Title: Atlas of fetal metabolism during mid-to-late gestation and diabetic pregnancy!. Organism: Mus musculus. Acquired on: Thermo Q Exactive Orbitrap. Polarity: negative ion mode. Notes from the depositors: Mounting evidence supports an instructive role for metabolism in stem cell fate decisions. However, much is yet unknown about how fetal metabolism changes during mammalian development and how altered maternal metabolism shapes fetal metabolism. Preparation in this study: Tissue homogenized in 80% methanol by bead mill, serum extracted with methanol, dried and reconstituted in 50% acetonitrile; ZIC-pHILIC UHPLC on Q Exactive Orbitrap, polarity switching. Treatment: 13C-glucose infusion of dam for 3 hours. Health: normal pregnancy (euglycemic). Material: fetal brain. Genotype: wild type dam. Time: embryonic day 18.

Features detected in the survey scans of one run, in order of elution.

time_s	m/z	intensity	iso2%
723	264.9069	2.1e4	-
723	350.8585	1.9e4	-
723	294.9023	1.8e4	-
723	244.9043	1.7e4	-
723	184.9357	1.7e4	-
723	274.8791	1.7e4	-
723	316.8883	1.6e4	-
723	312.9005	1.5e4	-
723	244.8732	1.1e4	-
723	172.9749	1.1e4	-
723	306.8954	9.5e3	-
723	206.9358	8.9e3	-
723	214.9321	8.6e3	-
727	192.9097	9.1e4	-
727	140.9638	8.9e4	-
727	184.9661	8.2e4	-
727	118.9251	7.5e4	-
727	180.9564	6.1e4	-
727	183.0274	3.1e4	-
727	328.9232	3.0e4	-
727	254.9177	2.8e4	-
727	268.0697	2.7e4	-
727	138.9086	2.6e4	-
727	116.9407	2.2e4	-
727	116.9311	2.0e4	-
727	134.8929	1.9e4	-
727	187.9036	1.8e4	-
727	132.9825	1.4e4	-
727	142.9613	1.2e4	-
727	189.9568	1.2e4	-
727	262.9060	1.2e4	-
727	377.9808	1.1e4	-
727	236.8858	1.0e4	-
727	316.0429	9.4e3	-
730	122.9658	1.5e5	-
730	188.9376	9.9e4	-
730	206.0451	8.8e4	-
730	140.9763	6.1e4	-
730	206.9481	4.0e4	-
730	198.9525	3.0e4	-
730	116.9227	2.1e4	-
730	220.9346	1.7e4	-
730	298.9118	1.6e4	-
730	148.9601	1.5e4	-
730	314.8845	1.4e4	-
730	347.9857	9.5e3	-
734	250.0352	7.0e4	-
734	166.9556	4.6e4	-
734	173.9558	3.7e4	-
734	258.9195	1.8e4	-
734	112.0022	9.4e3	-
737	196.9016	6.6e4	-
737	154.9455	4.8e4	-
737	243.0797	4.5e4	-
737	285.0365	4.0e4	-
737	309.0513	3.4e4	-
737	232.9231	3.4e4	-
737	174.9530	2.5e4	-
737	269.0593	2.5e4	-
737	265.0438	2.4e4	-
737	357.0249	2.3e4	-
737	293.1744	1.9e4	-
737	343.0615	1.6e4	-
737	281.0205	1.6e4	-
737	269.0221	1.3e4	-
740	265.0557	1.9e5	-
740	170.9951	1.5e5	-
740	313.1840	1.4e5	-
740	115.9189	1.3e5	-
740	203.0869	1.1e5	-
740	229.0789	9.6e4	-
740	245.0219	8.2e4	-
740	219.0647	7.8e4	-
740	238.1262	6.0e4	-
740	331.1820	5.9e4	-
740	251.0610	5.1e4	-
740	287.0375	4.8e4	-
740	291.0536	4.8e4	-
740	269.0717	4.3e4	-
740	356.1844	3.9e4	-
740	238.1069	3.6e4	-
740	223.0864	3.5e4	-
740	334.1401	3.2e4	-
740	233.1013	2.4e4	-
740	381.2011	2.3e4	-
740	212.0873	2.0e4	-
740	188.0913	1.9e4	-
740	226.1069	1.7e4	-
740	205.0847	1.6e4	-
740	276.9305	1.5e4	-
740	201.0751	1.4e4	-
740	99.0067	1.3e4	-
740	235.1800	9.3e3	-
744	304.0657	9.0e4	-
744	462.0010	7.9e4	-
744	510.1142	5.4e4	-
744	286.0555	4.4e4	-
744	510.1293	4.2e4	-
744	526.0925	3.7e4	-
744	532.1125	2.7e4	-
744	145.1161	2.7e4	-
744	140.0699	2.6e4	-
744	347.1592	2.4e4	-
744	351.1813	1.9e4	-
744	361.1485	1.4e4	-
744	240.1420	1.3e4	-
744	187.0594	1.2e4	-
744	173.0437	1.2e4	-
744	245.0529	1.2e4	-
744	145.0853	1.1e4	-
747	440.0187	1.6e5	-
747	358.0165	9.7e4	-
747	488.1341	8.5e4	-
747	490.1222	7.4e4	-
747	504.1118	5.4e4	-
747	729.0526	1.9e4	-
747	236.1722	1.6e4	-
747	142.0855	1.3e4	-
747	148.0597	1.2e4	-
747	111.0434	1.0e4	-
747	138.9857	9.6e3	-
747	96.9909	9.1e3	-
750	320.0022	1.6e5	-
750	319.9919	1.4e5	-
750	194.0281	1.2e5	-
750	196.0597	1.1e5	-
750	320.2144	1.0e5	-
750	150.5204	9.4e4	-
750	302.1083	6.1e4	-
750	320.0294	5.9e4	-
750	502.0103	5.6e4	-
750	302.0355	5.3e4	-
750	325.0776	4.4e4	-
750	195.0316	3.7e4	-
750	75.5126	3.0e4	-
750	346.0565	2.9e4	-
750	138.0324	2.8e4	-
750	159.5478	2.7e4	-
750	117.0539	2.0e4	-
750	160.0237	1.9e4	-
750	170.0805	1.7e4	-
750	171.0758	1.6e4	-
750	158.0804	1.5e4	-
750	183.1009	1.4e4	-
750	126.0540	1.3e4	-
750	455.9823	1.3e4	-
750	223.0268	1.2e4	-
753	172.0597	2.0e5	-
753	984.1776	1.7e5	11
753	80.0153	1.5e5	-
753	284.0394	1.3e5	-
753	71.2376	1.2e5	-
753	324.0738	1.1e5	-
753	679.0796	1.1e5	-
753	173.0072	8.5e4	-
753	358.0069	8.3e4	-
753	665.0887	7.5e4	-
753	761.0868	5.9e4	-
753	852.2149	5.2e4	-
753	73.6801	4.9e4	-
753	213.0625	4.3e4	-
753	129.0272	4.3e4	-
753	86.0225	3.2e4	-
753	107.5202	3.2e4	-
753	106.5306	2.6e4	-
753	258.0602	2.4e4	-
753	362.0164	2.4e4	-
753	73.6789	1.9e4	-
753	80.2661	1.8e4	-
753	182.9811	1.8e4	-
753	533.1704	1.8e4	-
753	185.1165	1.8e4	-
753	137.0226	1.7e4	-
753	131.0696	1.5e4	-
753	441.9950	1.5e4	-
753	167.0522	1.2e4	-
756	685.0938	1.8e5	-
756	424.0337	1.7e5	-
756	342.0302	1.4e5	15
756	319.9832	1.1e5	-
756	380.0268	7.5e4	-
756	319.9105	6.6e4	-
756	701.0604	6.1e4	-
756	398.0368	5.7e4	-
756	417.9908	5.4e4	-
756	362.0288	5.1e4	-
756	423.0369	4.3e4	-
756	874.1960	3.2e4	-
756	360.0407	2.1e4	-
756	501.0141	2.0e4	-
756	182.9956	1.9e4	-
756	116.0780	1.7e4	-
756	152.0698	1.6e4	-
756	629.1228	1.3e4	-
756	172.0962	1.2e4	-
756	228.2034	1.1e4	-
760	343.0456	1.7e5	-
760	531.1469	1.2e5	-
760	306.1651	6.5e4	-
760	707.0719	6.2e4	-
760	244.1650	4.0e4	-
760	783.0650	3.1e4	-
760	687.0700	2.6e4	-
760	184.9507	2.3e4	-
760	183.0300	1.9e4	-
760	119.0332	1.9e4	-
760	100.0386	1.8e4	-
760	269.2108	1.7e4	-
760	402.9820	1.5e4	-
760	565.2325	1.5e4	-
760	214.0693	1.1e4	-
760	143.0107	1.1e4	-
760	521.5477	1.1e4	-
763	440.0056	6.5e4	-
763	182.9552	6.4e4	-
763	182.9897	5.7e4	-
763	553.1298	5.5e4	-
763	461.9869	4.1e4	-
763	182.9374	3.8e4	-
763	723.0410	3.3e4	-
763	379.9988	3.1e4	-
763	182.9784	2.5e4	-
763	441.9673	2.4e4	-
763	184.9871	2.1e4	-
763	187.0957	1.5e4	-
763	188.0912	1.3e4	-
766	364.0118	6.5e4	-
766	386.0060	5.6e4	-
766	483.9830	2.4e4	-
766	385.9932	2.4e4	-
766	254.9803	2.3e4	-
766	575.1116	2.2e4	-
766	243.0797	1.8e4	-
766	285.0364	1.8e4	-
766	233.1014	1.7e4	-
766	309.0510	1.5e4	-
766	201.0863	1.5e4	-
766	100.0208	1.1e4	-
766	138.9086	1.0e4	-
766	129.9985	9.9e3	-
770	272.8818	9.4e4	-
770	494.1712	6.3e4	-
770	516.1538	5.1e4	-
770	273.8817	2.2e4	-
770	115.9189	1.6e4	-
770	316.8884	1.3e4	-
770	99.0067	1.2e4	-
770	226.1069	1.2e4	-
770	287.0375	1.1e4	-
770	262.1434	9.3e3	-
770	226.9523	9.2e3	-
773	195.9041	1.5e5	-
773	170.9951	1.2e5	-
773	319.0616	5.7e4	-
773	192.9098	4.9e4	-
773	196.9015	4.0e4	-
773	175.0230	3.2e4	-
773	112.9356	2.5e4	-
773	290.8923	2.0e4	-
773	276.9308	1.6e4	-
773	411.0874	1.5e4	-
773	173.0933	1.2e4	-
773	336.8966	1.0e4	-
773	116.9408	9.1e3	-
773	116.9129	9.1e3	-
776	341.1898	3.8e4	-
776	195.0494	1.9e4	-
776	144.9140	1.2e4	-
776	201.0751	1.2e4	-
776	187.0594	8.8e3	-
779	347.2141	1.0e5	-
779	271.0800	7.5e4	-
779	211.0585	3.4e4	-
779	173.0949	2.5e4	-
779	173.1292	2.2e4	-
779	521.3245	2.1e4	-
779	445.1905	2.0e4	-
779	173.0964	1.9e4	-
779	194.9446	1.6e4	-
779	475.1603	1.5e4	-
779	215.0801	1.3e4	-
779	309.0265	9.3e3	-
779	485.0235	9.1e3	-
783	369.1957	1.5e5	-
783	235.0773	1.2e5	-
783	293.0617	9.6e4	-
783	279.0672	7.4e4	-
783	384.1901	7.3e4	-
783	213.0827	7.0e4	-
783	301.0490	6.9e4	-
783	154.9455	6.2e4	-
783	178.0580	5.8e4	-
783	253.0752	5.6e4	-
783	229.0603	5.6e4	-
783	174.1002	5.3e4	-
783	257.0853	5.1e4	-
783	391.1777	5.0e4	-
783	315.0433	4.1e4	-
783	362.1458	3.9e4	-
783	319.0470	3.0e4	-
783	156.0761	2.5e4	-
783	251.0928	2.4e4	-
783	154.0603	2.2e4	-
783	343.0613	1.9e4	-
783	369.1835	1.9e4	-
783	391.1651	1.8e4	-
783	335.0243	1.8e4	-
783	467.1727	1.8e4	-
783	489.1552	1.5e4	-
783	251.0513	1.4e4	-
783	317.0223	1.3e4	-
783	222.0830	1.3e4	-
783	329.0697	1.2e4	-
783	359.0389	9.9e3	-
783	331.0081	9.4e3	-
783	255.0729	9.2e3	-
783	262.0759	8.8e3	-
786	295.0319	3.8e4	-
786	174.9530	3.4e4	-
786	341.0412	1.6e4	-
786	337.0254	1.5e4	-
786	384.1277	1.1e4	-
786	138.9857	1.0e4	-
786	196.9742	9.7e3	-
786	400.9951	9.6e3	-
786	160.0233	9.3e3	-
789	315.0310	1.3e4	-
789	197.9562	9.9e3	-
789	166.0599	8.6e3	-
793	184.9359	1.2e4	-
793	385.0307	1.0e4	-
793	235.1800	1.0e4	-
796	317.8721	2.1e4	-
796	178.4215	1.0e4	-
796	238.8686	9.9e3	-
799	153.0651	2.4e4	-
803	173.9558	5.3e4	-
803	198.9528	3.0e4	-
803	216.9267	1.5e4	-
806	232.9231	4.8e4	-
806	136.9603	3.2e4	-
806	320.8935	9.0e3	-
809	449.1024	1.3e5	15
809	471.0844	2.7e4	-
809	220.9346	1.7e4	-
809	238.9090	9.5e3	-
813	224.0474	2.8e4	-
813	152.9252	2.0e4	-
813	258.9195	1.6e4	-
813	240.8881	1.2e4	-
813	293.0827	9.9e3	-
816	209.1002	4.7e4	-
816	192.9179	2.4e4	-
816	180.9506	1.6e4	-
816	307.0780	1.4e4	-
816	249.0930	1.2e4	-
816	260.8908	8.7e3	-
820	158.9422	6.1e4	-
820	182.8964	3.4e4	-
820	136.9478	3.0e4	-
820	194.9385	1.9e4	-
820	196.9270	1.7e4	-
820	307.9936	1.4e4	-
820	282.9046	1.1e4	-
820	180.9875	1.0e4	-
823	124.0056	6.1e4	-
823	118.9498	4.9e4	-
823	308.0558	3.8e4	-
823	298.9118	1.8e4	-
823	184.8925	1.1e4	-
823	94.9687	1.1e4	-
827	182.9556	6.9e4	-
827	174.9452	3.0e4	-
827	185.0261	1.0e4	-
830	328.0566	1.1e4	-
830	273.8896	1.0e4	-
834	118.9405	9.7e4	-
834	282.8541	7.0e4	-
834	358.8484	2.3e4	-
834	471.9591	2.0e4	-
834	280.8591	1.9e4	-
834	138.9305	1.8e4	-
834	380.8302	1.6e4	-
834	276.8460	1.5e4	-
834	297.1514	1.5e4	-
834	208.9331	1.2e4	-
834	340.8450	1.1e4	-
834	493.9412	1.1e4	-
834	167.9425	1.0e4	-
834	406.8154	9.4e3	-
837	260.8722	1.8e5	-
837	300.8520	2.6e4	-
837	322.8463	2.1e4	-
837	378.8412	1.6e4	-
837	146.9191	1.4e4	-
837	240.8945	1.3e4	-
837	240.8693	1.3e4	-
837	316.8294	1.3e4	-
837	388.8177	1.2e4	-
837	298.8278	9.6e3	-
